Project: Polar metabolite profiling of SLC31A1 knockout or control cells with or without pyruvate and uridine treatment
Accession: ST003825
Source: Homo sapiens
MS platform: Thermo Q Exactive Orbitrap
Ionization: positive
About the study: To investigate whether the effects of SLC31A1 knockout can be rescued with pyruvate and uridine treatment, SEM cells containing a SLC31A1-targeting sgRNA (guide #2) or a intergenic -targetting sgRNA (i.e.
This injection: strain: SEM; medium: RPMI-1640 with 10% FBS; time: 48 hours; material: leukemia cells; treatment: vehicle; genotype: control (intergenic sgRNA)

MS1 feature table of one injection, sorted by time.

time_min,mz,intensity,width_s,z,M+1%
11.10,343.052,9.2e4,12,-,-
11.10,355.097,7.3e4,27,-,-
11.10,265.055,5.8e4,15,-,-
11.10,363.150,5.5e4,11,-,-
11.10,299.037,4.7e4,55,-,-
11.10,462.145,4.5e4,14,-,-
11.10,158.045,4.3e4,17,-,-
11.10,386.092,3.5e4,31,-,-
11.12,112.050,8.0e4,6,-,-
11.12,412.107,6.8e4,47,-,-
11.12,266.134,4.8e4,64,-,-
11.12,179.064,3.0e4,26,-,-
11.15,330.029,7.6e4,31,-,-
11.15,290.269,3.6e4,26,-,-
11.18,112.051,1.4e5,14,-,-
11.18,427.097,4.2e4,12,-,-
11.20,426.006,3.1e5,15,-,-
11.20,467.020,5.5e4,12,-,-
11.20,807.038,4.0e4,6,-,-
11.20,441.980,3.8e4,9,-,-
11.20,485.090,3.5e4,51,-,-
11.20,482.002,2.9e4,9,-,-
11.23,346.087,2.2e5,20,-,-
11.23,354.082,2.2e5,18,-,-
11.23,310.076,9.5e4,62,-,-
11.23,359.038,6.0e4,21,-,-
11.23,460.129,6.0e4,44,-,-
11.23,560.123,3.9e4,17,-,-
11.23,389.080,3.4e4,11,-,-
11.23,160.133,3.3e4,8,-,-
11.25,288.071,8.8e4,53,-,-
11.25,496.110,3.3e4,21,-,-
11.25,463.990,3.0e4,9,-,-
11.25,445.109,2.9e4,9,-,-
11.28,160.076,7.4e4,90,-,-
11.28,353.086,6.4e4,17,-,-
11.28,988.308,5.8e4,31,-,-
11.28,410.091,3.6e4,15,-,-
11.28,360.053,3.4e4,31,-,-
11.28,189.039,3.0e4,17,-,-
11.30,746.095,1.5e5,14,1,23
11.30,706.220,1.5e5,21,-,-
11.30,379.086,7.4e4,144,-,-
11.30,175.144,7.2e4,15,-,-
11.30,199.108,5.9e4,81,-,-
11.30,291.032,4.9e4,15,-,-
11.30,329.047,4.8e4,34,-,-
11.30,538.140,3.8e4,31,-,-
11.30,430.118,3.8e4,32,-,-
11.30,469.129,3.3e4,14,-,-
11.30,352.123,3.1e4,8,-,-
11.30,315.174,3.1e4,60,-,-
11.33,477.084,2.2e5,41,1,21
11.33,645.127,1.4e5,15,1,26
11.33,617.818,1.0e5,21,2,88
11.33,236.124,8.0e4,21,-,-
11.33,255.008,7.2e4,21,-,-
11.33,467.114,4.9e4,67,-,-
11.33,303.032,4.0e4,11,-,-
11.33,444.077,3.7e4,12,-,-
11.33,493.058,2.9e4,18,-,-
11.35,507.097,1.6e5,20,1,22
11.35,383.092,1.3e5,38,-,-
11.35,617.943,1.3e5,38,-,-
11.35,706.077,1.2e5,25,-,-
11.35,247.045,1.1e5,18,-,-
11.35,706.364,9.5e4,31,-,-
11.35,521.113,6.2e4,105,-,-
11.35,267.118,5.6e4,28,-,-
11.35,988.109,4.9e4,37,-,-
11.35,394.095,4.4e4,63,-,-
11.35,216.050,4.0e4,35,-,-
11.35,193.008,3.7e4,18,-,-
11.35,301.065,3.7e4,11,-,-
11.35,465.084,3.1e4,37,-,-
11.35,498.109,3.0e4,17,-,-
11.38,472.128,2.5e5,120,-,-
11.38,358.097,1.7e5,38,-,-
11.38,328.086,1.4e5,20,-,-
11.38,484.275,1.1e5,17,-,-
11.38,174.998,9.1e4,21,-,-
11.38,369.052,7.2e4,29,-,-
11.38,386.079,5.6e4,17,-,-
11.38,190.035,5.2e4,70,-,-
11.38,202.119,4.7e4,32,-,-
11.38,556.148,4.4e4,84,-,-
11.38,823.424,4.4e4,25,3,140
11.38,384.112,4.4e4,54,-,-
11.38,500.161,3.4e4,17,-,-
11.38,229.034,3.4e4,15,-,-
11.38,287.038,3.3e4,23,-,-
11.38,310.112,3.0e4,15,-,-
11.38,356.118,2.9e4,9,-,-
11.41,443.050,2.5e5,12,1,28
11.41,319.076,1.9e5,14,-,-
11.41,618.069,1.3e5,38,-,-
11.41,165.051,1.2e5,15,-,-
11.41,213.035,1.2e5,12,-,-
11.41,323.045,8.7e4,11,-,-
11.41,460.077,7.5e4,12,-,-
